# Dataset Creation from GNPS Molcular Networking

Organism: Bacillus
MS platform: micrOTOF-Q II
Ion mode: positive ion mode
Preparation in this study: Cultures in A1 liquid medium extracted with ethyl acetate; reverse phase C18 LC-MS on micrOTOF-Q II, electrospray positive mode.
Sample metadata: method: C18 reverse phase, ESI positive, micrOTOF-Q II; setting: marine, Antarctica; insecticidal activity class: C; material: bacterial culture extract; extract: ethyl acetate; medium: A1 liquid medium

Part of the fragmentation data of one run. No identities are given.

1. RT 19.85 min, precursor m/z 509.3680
105.0675 (44);
144.0854 (65);
336.1270 (49);
339.2591 (44);
357.2689 (100);
358.2751 (42);
374.2708 (57);
431.1785 (47);
458.3235 (46);
491.3494 (52)

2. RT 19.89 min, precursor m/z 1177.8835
339.2671 (5);
357.2783 (100);
358.2811 (31);
359.2860 (4);
375.2881 (11);
749.5661 (4);
767.5769 (4);
785.5911 (79);
786.5939 (47);
787.5944 (13)

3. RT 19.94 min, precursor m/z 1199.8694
414.1383 (3);
415.2805 (100);
416.2846 (25);
417.2905 (4);
433.2935 (7);
434.2897 (2);
456.3092 (10);
807.5687 (48);
808.5729 (29);
809.5763 (7)

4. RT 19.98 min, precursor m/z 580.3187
97.0258 (40);
101.0211 (100);
135.1108 (44);
263.0716 (39);
396.2819 (85);
485.3432 (98);
486.3338 (85);
545.3633 (65);
546.3885 (36);
578.3154 (54)

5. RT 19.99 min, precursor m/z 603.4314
124.0734 (37);
211.1454 (45);
212.1334 (39);
351.0337 (46);
357.2715 (100);
357.3782 (47);
358.2760 (39);
585.1027 (40);
601.2601 (53);
601.4861 (45)

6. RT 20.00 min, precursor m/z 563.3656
266.2018 (46);
322.0550 (43);
322.1259 (48);
357.2761 (94);
396.2994 (80);
465.2763 (46);
485.3436 (98);
486.3520 (100);
546.3204 (47);
561.2903 (87)

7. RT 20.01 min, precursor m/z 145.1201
56.9892 (4);
97.9990 (24);
112.0189 (21);
113.0291 (100);
114.0522 (16);
125.9666 (6)

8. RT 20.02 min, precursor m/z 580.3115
97.0237 (32);
101.0199 (100);
127.0383 (24);
337.2364 (20);
396.2877 (42);
439.3303 (21);
456.3205 (23);
485.3458 (98);
546.2974 (21);
559.3049 (21)

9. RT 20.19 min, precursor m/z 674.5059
144.0865 (29);
291.2200 (49);
312.1049 (57);
316.1912 (27);
317.2755 (33);
349.2595 (76);
397.3260 (35);
657.4738 (93);
658.4755 (100);
659.2244 (28)

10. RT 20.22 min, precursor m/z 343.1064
91.0575 (28);
107.0622 (29);
169.0947 (26);
280.0673 (27);
283.2508 (100);
306.2558 (27);
314.0906 (27);
315.0819 (39);
326.2607 (28);
327.0777 (39)

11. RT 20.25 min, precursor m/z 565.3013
293.2041 (42);
439.2850 (84);
440.2821 (38);
486.2608 (41);
487.2682 (28);
504.2899 (100);
505.2692 (25);
546.2729 (27);
547.2860 (32);
563.3068 (37)

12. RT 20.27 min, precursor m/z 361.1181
117.0670 (13);
130.0640 (35);
144.0800 (32);
298.0858 (26);
314.0796 (28);
315.0936 (12);
325.0983 (22);
326.0926 (8);
343.1076 (100);
344.1111 (24)

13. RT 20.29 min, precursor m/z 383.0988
108.0674 (3);
270.0856 (3);
272.0354 (3);
336.1473 (3);
339.2028 (3);
363.3045 (4);
369.0910 (3);
381.0967 (3);
381.2606 (100);
383.0999 (39)

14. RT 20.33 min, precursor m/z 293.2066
91.0493 (16);
106.0640 (7);
111.1064 (10);
117.1256 (6);
121.0338 (10);
252.1510 (9);
281.7023 (2);
291.2756 (2);
293.2074 (100)

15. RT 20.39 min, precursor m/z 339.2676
105.0625 (23);
111.0625 (20);
116.9783 (25);
143.0683 (20);
270.1579 (20);
280.1730 (22);
296.2868 (30);
297.2096 (24);
321.2657 (23);
337.2357 (100)

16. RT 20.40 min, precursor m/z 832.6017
369.2764 (81);
370.2795 (57);
371.2872 (16);
387.2901 (49);
388.2938 (22);
405.3070 (15);
423.2964 (12);
440.3303 (100);
441.3212 (59);
816.5696 (10)

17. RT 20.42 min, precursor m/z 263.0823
91.0635 (7);
95.0786 (8);
113.0358 (10);
123.1102 (15);
140.0492 (100);
141.0529 (22);
166.0575 (6);
167.0610 (16);
251.1013 (8);
263.0822 (66)

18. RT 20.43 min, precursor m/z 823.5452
276.1053 (7);
302.0363 (7);
380.1230 (7);
402.3492 (7);
431.2585 (100);
432.1096 (16);
432.2535 (61);
433.2590 (40);
434.2857 (30);
501.2444 (7)

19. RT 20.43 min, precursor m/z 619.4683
107.0969 (12);
112.1026 (8);
114.0842 (12);
329.1136 (8);
339.2566 (12);
357.2730 (100);
359.2822 (12);
414.2072 (10);
617.0225 (9);
617.3975 (10)

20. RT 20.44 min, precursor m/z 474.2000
115.0522 (16);
270.1516 (12);
283.1413 (12);
288.0732 (11);
306.1505 (13);
331.1303 (100);
332.1305 (22);
357.2768 (18);
437.2628 (11);
474.1999 (76)

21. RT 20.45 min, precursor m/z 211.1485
95.0812 (43);
98.0567 (81);
102.0143 (22);
108.0450 (25);
110.0991 (21);
111.0579 (18);
115.0527 (100);
122.0303 (20);
123.0861 (16);
140.0477 (60)

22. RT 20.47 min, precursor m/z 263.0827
113.0398 (12);
114.0320 (6);
115.0494 (3);
140.0495 (100);
141.0531 (14);
167.0616 (17);
185.0746 (5);
213.0614 (3);
263.0813 (31)

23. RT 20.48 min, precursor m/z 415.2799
106.0796 (7);
109.1123 (7);
130.1109 (6);
281.2056 (6);
322.2561 (6);
355.2660 (10);
357.2858 (13);
398.3669 (9);
413.2667 (100);
415.2843 (79)

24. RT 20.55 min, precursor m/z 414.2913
104.0571 (13);
109.1254 (15);
143.0683 (29);
294.1655 (14);
339.2607 (39);
355.2610 (17);
357.2755 (19);
364.2896 (18);
394.2909 (20);
398.3647 (100)

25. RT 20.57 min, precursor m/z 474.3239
105.0673 (28);
109.0965 (15);
120.0761 (12);
333.2148 (12);
340.2635 (15);
414.3006 (100);
415.3026 (25);
439.2968 (12);
456.1821 (17);
472.1999 (11)

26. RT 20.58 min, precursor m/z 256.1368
97.0131 (4);
98.0084 (4);
99.0220 (26);
100.0268 (6);
106.0663 (5);
107.0778 (5);
113.0301 (9);
126.0343 (100);
127.0380 (10);
256.1372 (43)

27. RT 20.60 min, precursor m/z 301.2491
107.0895 (11);
109.1159 (10);
120.0372 (10);
131.0732 (10);
133.0993 (17);
214.0099 (11);
265.2396 (21);
283.2451 (100);
284.2407 (36);
299.1032 (14)

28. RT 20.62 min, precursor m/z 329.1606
91.0507 (7);
109.0916 (15);
277.2173 (7);
296.1355 (7);
299.1099 (10);
312.1430 (9);
313.1306 (41);
314.1400 (100);
315.1556 (8);
329.1645 (86)

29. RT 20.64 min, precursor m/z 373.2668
91.0505 (10);
105.0650 (9);
107.0752 (11);
131.0775 (8);
319.2486 (8);
319.3333 (10);
337.2517 (40);
340.1282 (8);
355.2621 (100);
356.2677 (23)

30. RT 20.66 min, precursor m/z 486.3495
111.0828 (18);
121.1006 (20);
129.0664 (16);
327.2639 (37);
337.2557 (27);
355.2566 (100);
356.2573 (20);
374.1683 (17);
391.3560 (17);
471.1834 (16)

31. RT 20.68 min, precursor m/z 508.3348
116.0553 (6);
123.0689 (9);
395.2466 (5);
414.2962 (74);
415.3008 (28);
417.3161 (6);
460.1663 (6);
474.3138 (12);
475.3210 (8);
508.3310 (100)

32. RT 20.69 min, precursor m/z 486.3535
109.0984 (9);
310.2363 (17);
327.2550 (22);
337.2453 (34);
338.2581 (8);
339.2403 (8);
355.2559 (100);
356.2472 (13);
451.2940 (11);
468.3601 (10)

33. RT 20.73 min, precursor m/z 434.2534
107.0840 (5);
144.0832 (8);
182.0463 (10);
341.2932 (9);
366.1989 (56);
367.1920 (25);
378.1823 (10);
416.2653 (8);
432.1707 (5);
434.2593 (100)

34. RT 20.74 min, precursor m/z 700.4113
109.0285 (32);
127.0341 (23);
299.2545 (68);
300.2618 (13);
317.2715 (100);
318.2782 (22);
339.2275 (19);
344.2465 (29);
452.3055 (19);
503.3122 (14)

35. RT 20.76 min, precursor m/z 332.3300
91.0498 (12);
92.0561 (1);
332.3298 (100)

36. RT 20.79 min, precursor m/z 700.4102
95.0795 (13);
299.2564 (67);
317.2725 (100);
318.2799 (24);
339.2267 (25);
344.2557 (32);
367.1093 (14);
377.1784 (19);
452.3075 (23);
503.3125 (20)

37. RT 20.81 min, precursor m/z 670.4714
129.0613 (11);
327.2261 (85);
328.2274 (18);
344.2498 (100);
345.2519 (20);
349.2119 (10);
440.3094 (80);
441.3060 (13);
553.3946 (61);
554.3975 (12)

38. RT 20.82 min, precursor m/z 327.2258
98.0668 (34);
100.1068 (37);
102.0324 (35);
102.0916 (35);
124.9777 (38);
155.1110 (38);
280.0454 (39);
283.1455 (41);
325.0405 (100);
325.1874 (96)

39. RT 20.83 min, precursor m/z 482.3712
146.0633 (48);
296.1594 (36);
297.2288 (41);
310.0964 (50);
321.1695 (38);
335.0690 (38);
349.1855 (47);
465.3390 (70);
466.3591 (63);
480.3381 (100)

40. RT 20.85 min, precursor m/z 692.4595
324.1519 (6);
349.2103 (8);
350.2048 (4);
367.2200 (17);
434.3117 (7);
437.2374 (7);
480.3029 (23);
481.3008 (9);
593.3835 (14);
692.4553 (100)

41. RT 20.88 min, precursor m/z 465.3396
349.2094 (19);
395.3022 (58);
396.3078 (25);
397.3109 (100);
413.3031 (70);
414.2933 (25);
415.3189 (51);
448.2466 (21);
463.1761 (33);
463.3709 (34)

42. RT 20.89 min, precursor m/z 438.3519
105.0624 (20);
107.0724 (19);
121.0664 (15);
322.1444 (18);
367.2967 (100);
368.3171 (17);
369.3197 (17);
385.3208 (17);
387.2033 (15);
436.2808 (14)

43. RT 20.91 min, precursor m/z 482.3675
99.0751 (48);
105.0238 (40);
115.0640 (44);
303.2335 (81);
305.0170 (40);
309.1113 (42);
323.2171 (42);
353.0904 (57);
465.3479 (100);
480.3232 (86)

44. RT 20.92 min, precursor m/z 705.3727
104.0547 (8);
289.1569 (6);
361.2029 (7);
362.2195 (6);
379.1989 (7);
492.2952 (9);
681.8347 (7);
702.3948 (6);
703.5135 (6);
705.3635 (100)

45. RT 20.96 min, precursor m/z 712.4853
344.2538 (78);
345.2582 (23);
369.2418 (49);
370.2430 (21);
464.3177 (28);
482.3209 (100);
483.3224 (27);
577.3973 (27);
595.4055 (66);
596.4124 (37)

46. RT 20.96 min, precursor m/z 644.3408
97.0267 (53);
99.0412 (22);
101.0207 (100);
109.0328 (40);
173.0526 (24);
263.0735 (42);
299.0955 (36);
348.2329 (26);
365.2476 (80);
431.2560 (44)

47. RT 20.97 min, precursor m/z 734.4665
324.1444 (6);
352.1470 (10);
395.2240 (13);
465.2269 (25);
466.2314 (5);
494.2983 (5);
564.3129 (6);
635.3983 (9);
732.4888 (6);
734.4597 (100)

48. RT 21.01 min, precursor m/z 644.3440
95.0811 (19);
101.0200 (100);
109.0274 (19);
127.0382 (22);
133.0254 (18);
263.0794 (18);
347.2400 (22);
365.2503 (22);
377.2419 (19);
389.2591 (21)

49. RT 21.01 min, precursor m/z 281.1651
96.0763 (31);
108.0781 (26);
115.0530 (44);
117.0666 (63);
118.0681 (11);
128.0524 (7);
143.0720 (24);
144.0797 (100);
145.0807 (20);
281.1636 (51)

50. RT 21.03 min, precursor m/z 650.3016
303.1457 (9);
313.1943 (6);
335.1341 (9);
369.1613 (7);
370.1312 (6);
371.1931 (6);
386.2150 (11);
445.1095 (6);
648.6783 (5);
650.2970 (100)

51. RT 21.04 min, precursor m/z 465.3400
95.0753 (41);
105.0645 (46);
107.0856 (40);
281.1611 (43);
381.2561 (43);
406.2605 (40);
429.3401 (41);
431.7255 (41);
446.3654 (100);
463.2470 (45)

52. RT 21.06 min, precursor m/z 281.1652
96.0770 (24);
108.0786 (17);
115.0532 (32);
116.0578 (8);
117.0662 (55);
118.0680 (8);
143.0745 (24);
144.0804 (100);
145.0820 (10);
281.1625 (31)

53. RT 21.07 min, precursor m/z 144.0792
112.0216 (59);
113.0297 (100);
113.8613 (9);
114.0354 (21);
115.0468 (19);
126.0373 (44)

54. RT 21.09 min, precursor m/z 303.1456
109.0540 (96);
109.1114 (77);
112.0276 (91);
123.1188 (85);
135.0987 (100);
147.0529 (66);
259.0896 (72);
286.1675 (92);
288.1668 (79);
301.1383 (68)

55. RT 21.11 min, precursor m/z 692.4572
324.1541 (3);
349.2115 (5);
367.2198 (15);
434.2954 (5);
437.2412 (3);
480.3056 (15);
481.3053 (5);
593.3846 (13);
594.3807 (6);
692.4564 (100)

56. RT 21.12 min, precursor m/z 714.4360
275.1432 (8);
278.1462 (5);
344.2477 (7);
388.2270 (6);
391.2303 (12);
434.3055 (5);
523.4613 (5);
558.2849 (21);
559.2943 (6);
714.4321 (100)

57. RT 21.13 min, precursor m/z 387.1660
95.0092 (19);
101.0570 (8);
106.0728 (8);
115.0547 (7);
117.0609 (12);
144.0825 (30);
277.1281 (28);
345.1595 (100);
346.1678 (21);
358.2809 (7)

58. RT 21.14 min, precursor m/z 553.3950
107.0842 (25);
120.0702 (22);
298.1388 (22);
303.1314 (22);
313.1394 (100);
325.2673 (23);
327.1939 (31);
339.1569 (25);
519.2336 (39);
521.2747 (24)

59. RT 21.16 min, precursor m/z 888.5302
114.0596 (30);
129.0594 (77);
164.0599 (28);
274.1044 (29);
309.1138 (100);
310.1198 (58);
365.3197 (42);
383.3293 (66);
384.3249 (67);
385.3339 (36)

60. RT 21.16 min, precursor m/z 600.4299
101.0562 (100);
117.0739 (22);
130.0410 (18);
144.0845 (19);
266.1860 (18);
329.0873 (19);
338.2055 (17);
454.2696 (28);
464.2930 (18);
583.3743 (18)

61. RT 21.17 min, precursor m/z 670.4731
327.2268 (67);
328.2296 (15);
330.2330 (7);
344.2543 (100);
345.2542 (16);
440.3116 (91);
441.3114 (33);
553.3923 (62);
554.3931 (28);
652.4691 (10)

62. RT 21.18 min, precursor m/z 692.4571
324.1469 (4);
349.2036 (4);
367.2224 (13);
368.2152 (5);
434.2950 (7);
437.2384 (4);
480.3042 (19);
593.3826 (14);
594.3912 (5);
692.4573 (100)

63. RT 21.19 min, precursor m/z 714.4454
344.2616 (30);
351.2279 (13);
369.2459 (23);
482.3275 (44);
523.4642 (16);
595.4023 (15);
596.4182 (14);
712.2715 (12);
712.4626 (18);
714.4396 (100)

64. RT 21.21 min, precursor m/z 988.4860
97.0213 (55);
101.0206 (100);
263.0782 (67);
429.2964 (62);
448.3422 (56);
449.1381 (73);
507.1348 (67);
525.1540 (75);
691.3722 (59);
731.3906 (74)

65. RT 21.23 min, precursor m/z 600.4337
101.0566 (100);
134.0434 (21);
279.2025 (18);
311.1889 (17);
341.1134 (31);
349.2577 (18);
367.1335 (19);
372.2249 (24);
583.3946 (20);
597.3425 (24)

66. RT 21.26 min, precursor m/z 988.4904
101.0178 (77);
109.0256 (47);
429.3086 (100);
430.3155 (43);
489.1234 (50);
507.1276 (77);
525.1453 (46);
674.3594 (42);
731.3763 (44);
988.4858 (96)

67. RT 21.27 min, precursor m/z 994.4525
457.1042 (19);
458.1170 (15);
459.1252 (21);
468.2926 (17);
731.3898 (13);
732.3860 (17);
732.6387 (11);
733.3887 (20);
734.3727 (16);
994.4594 (100)

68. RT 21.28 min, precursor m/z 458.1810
116.0499 (22);
119.0838 (20);
144.0533 (34);
299.1230 (15);
315.1510 (100);
316.1471 (13);
380.3151 (14);
404.0762 (12);
443.2215 (16);
456.3677 (15)

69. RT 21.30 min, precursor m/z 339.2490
91.0592 (15);
107.0834 (18);
121.0989 (12);
129.0590 (15);
285.0773 (12);
316.0015 (14);
320.1731 (12);
324.3159 (14);
337.1839 (17);
339.2522 (100)

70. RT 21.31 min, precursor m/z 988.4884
97.0242 (63);
101.0206 (91);
127.0399 (70);
429.3092 (42);
430.3084 (57);
448.3210 (49);
449.1418 (67);
507.1279 (100);
710.3793 (48);
731.3641 (71)

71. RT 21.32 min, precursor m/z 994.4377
152.0683 (21);
457.1270 (22);
458.1150 (26);
468.4122 (27);
544.2076 (26);
583.1760 (22);
732.3679 (35);
733.3441 (41);
734.3925 (23);
994.4437 (100)

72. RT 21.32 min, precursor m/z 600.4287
101.0591 (100);
120.0395 (10);
154.1359 (9);
283.0383 (11);
301.1293 (12);
326.1540 (9);
372.2348 (10);
419.1846 (9);
421.1454 (15);
443.3464 (10)

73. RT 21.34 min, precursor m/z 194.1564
91.0509 (39);
94.0625 (35);
95.0540 (56);
96.0709 (100);
99.0523 (42);
109.0996 (38);
121.0722 (67);
135.0848 (36);
139.0691 (51);
152.1376 (67)

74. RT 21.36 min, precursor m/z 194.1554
96.0775 (100);
105.0636 (9);
107.0703 (21);
108.0794 (21);
119.0569 (12);
120.0779 (11);
138.0825 (23);
145.0069 (11);
152.0714 (9);
194.1559 (12)

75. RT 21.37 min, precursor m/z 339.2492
95.0818 (56);
96.0707 (42);
110.0150 (42);
269.2599 (42);
294.1566 (56);
319.1809 (41);
320.1175 (41);
322.1750 (42);
337.2393 (74);
339.2479 (100)

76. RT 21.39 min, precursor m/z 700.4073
97.0279 (20);
109.0268 (53);
127.0362 (19);
205.0663 (9);
299.2531 (60);
300.2600 (12);
317.2629 (100);
318.2681 (48);
367.1304 (12);
503.3114 (17)

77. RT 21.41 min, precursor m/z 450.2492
308.1070 (5);
338.1638 (6);
382.1890 (9);
383.1852 (5);
394.1898 (16);
395.1963 (3);
406.2267 (42);
407.2258 (7);
448.2684 (8);
450.2492 (100)

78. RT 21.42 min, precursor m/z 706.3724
265.2052 (4);
297.2087 (4);
408.2598 (4);
441.2987 (4);
459.7983 (4);
461.4743 (4);
480.0988 (4);
501.3013 (6);
524.6445 (4);
706.3707 (100)

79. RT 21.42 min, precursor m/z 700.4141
109.0274 (17);
109.0964 (9);
127.0351 (17);
299.2599 (50);
300.2736 (12);
301.2594 (7);
317.2697 (100);
318.2692 (21);
367.1202 (7);
503.3198 (17)

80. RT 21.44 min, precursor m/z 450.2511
134.0416 (7);
338.1639 (14);
382.1917 (17);
383.1930 (6);
394.1936 (17);
395.1836 (8);
406.2256 (55);
407.2309 (8);
448.2636 (12);
450.2526 (100)

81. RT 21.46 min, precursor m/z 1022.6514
147.0712 (20);
308.2401 (17);
323.2350 (24);
341.2501 (20);
441.2501 (17);
442.2621 (17);
700.4312 (15);
701.4389 (21);
888.5438 (15);
1022.6489 (100)

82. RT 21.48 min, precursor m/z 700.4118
109.0311 (44);
111.1097 (11);
127.0435 (11);
299.2527 (47);
317.2647 (100);
318.2677 (22);
362.1422 (13);
367.1160 (24);
438.3356 (11);
521.3219 (11)

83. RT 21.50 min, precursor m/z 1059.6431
341.2430 (27);
360.1940 (41);
472.2490 (14);
475.2195 (21);
488.2768 (100);
602.3434 (14);
700.4395 (43);
719.3995 (29);
720.4093 (19);
1059.6372 (92)

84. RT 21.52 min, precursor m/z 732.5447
300.0425 (10);
407.3058 (14);
423.1703 (9);
493.2079 (8);
522.2546 (11);
674.2532 (8);
715.5304 (16);
716.5272 (8);
730.5199 (10);
732.5405 (100)

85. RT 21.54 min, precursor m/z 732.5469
291.2174 (9);
321.7514 (6);
325.2746 (7);
349.2626 (10);
387.2346 (7);
465.3335 (8);
486.2595 (7);
715.5128 (25);
716.5123 (15);
732.5392 (100)

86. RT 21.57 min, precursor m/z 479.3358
109.0937 (48);
144.0889 (47);
302.1619 (38);
336.2327 (53);
345.1897 (30);
353.2515 (100);
359.1606 (33);
371.2627 (87);
373.2603 (41);
427.2977 (33)

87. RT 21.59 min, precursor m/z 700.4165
109.0288 (18);
127.0343 (13);
299.2603 (61);
300.2576 (13);
317.2683 (100);
318.2705 (29);
341.2646 (96);
342.2772 (21);
359.2849 (15);
367.1225 (12)

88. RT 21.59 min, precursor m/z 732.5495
291.2156 (9);
292.2219 (4);
349.2613 (10);
439.3571 (11);
466.3416 (5);
523.3827 (4);
715.5284 (13);
716.5223 (6);
730.3370 (5);
732.5424 (100)

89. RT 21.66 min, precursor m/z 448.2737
119.0753 (6);
305.2103 (5);
362.2004 (82);
363.1995 (29);
374.1929 (18);
380.2176 (6);
430.2647 (100);
431.2547 (22);
432.2360 (4);
448.2765 (72)

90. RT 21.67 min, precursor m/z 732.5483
117.0856 (7);
291.2126 (9);
292.2207 (5);
349.2612 (15);
350.2478 (6);
407.3050 (9);
408.3029 (5);
715.5299 (37);
716.5110 (13);
732.5468 (100)

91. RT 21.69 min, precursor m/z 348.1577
95.0086 (12);
103.0622 (3);
105.0668 (36);
274.0809 (3);
276.0985 (4);
305.0246 (6);
306.1474 (100);
307.0034 (3);
307.1519 (25);
308.1653 (6)

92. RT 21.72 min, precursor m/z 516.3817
95.0830 (4);
104.1054 (14);
110.0590 (2);
288.1129 (3);
346.0472 (3);
388.2087 (3);
480.2095 (3);
481.2281 (3);
514.2758 (3);
516.3881 (100)

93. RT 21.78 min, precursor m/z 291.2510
107.0741 (16);
110.0549 (22);
275.2204 (23);
276.0921 (22);
291.2480 (100)

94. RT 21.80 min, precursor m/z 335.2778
100.0149 (49);
105.0715 (54);
107.0851 (100);
109.1174 (41);
115.0197 (36);
130.0456 (45);
289.2111 (40);
292.1441 (60);
316.3061 (37);
317.2030 (47)

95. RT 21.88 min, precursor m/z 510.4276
98.0937 (28);
105.0313 (7);
275.1089 (5);
338.2293 (5);
380.3270 (56);
381.3308 (12);
397.1295 (5);
469.3370 (5);
508.2558 (6);
510.4304 (100)

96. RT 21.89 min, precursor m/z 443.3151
93.0698 (59);
106.0622 (59);
271.0558 (63);
288.1740 (62);
313.1330 (100);
353.2572 (88);
354.2538 (77);
428.2824 (68);
440.4031 (70);
441.4025 (99)

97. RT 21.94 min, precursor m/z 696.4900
109.0983 (42);
299.2555 (22);
344.2536 (100);
345.2618 (24);
353.2439 (37);
354.2439 (19);
358.2748 (21);
466.3208 (55);
579.4113 (81);
580.4005 (33)

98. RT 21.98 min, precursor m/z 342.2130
124.0708 (24);
133.0941 (28);
268.1306 (42);
281.1760 (27);
284.1868 (24);
296.2124 (41);
304.0520 (25);
324.2010 (41);
340.3074 (27);
342.2123 (100)

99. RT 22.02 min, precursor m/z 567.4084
106.0323 (39);
133.0851 (44);
306.0945 (39);
340.1460 (44);
341.2432 (100);
400.2595 (43);
432.3439 (48);
454.3244 (40);
456.1226 (41);
525.2655 (39)

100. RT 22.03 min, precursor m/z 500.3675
101.0689 (8);
109.0962 (9);
258.2462 (15);
324.2552 (8);
341.2780 (23);
342.2849 (8);
351.2661 (37);
369.2727 (100);
370.2844 (21);
465.3328 (8)
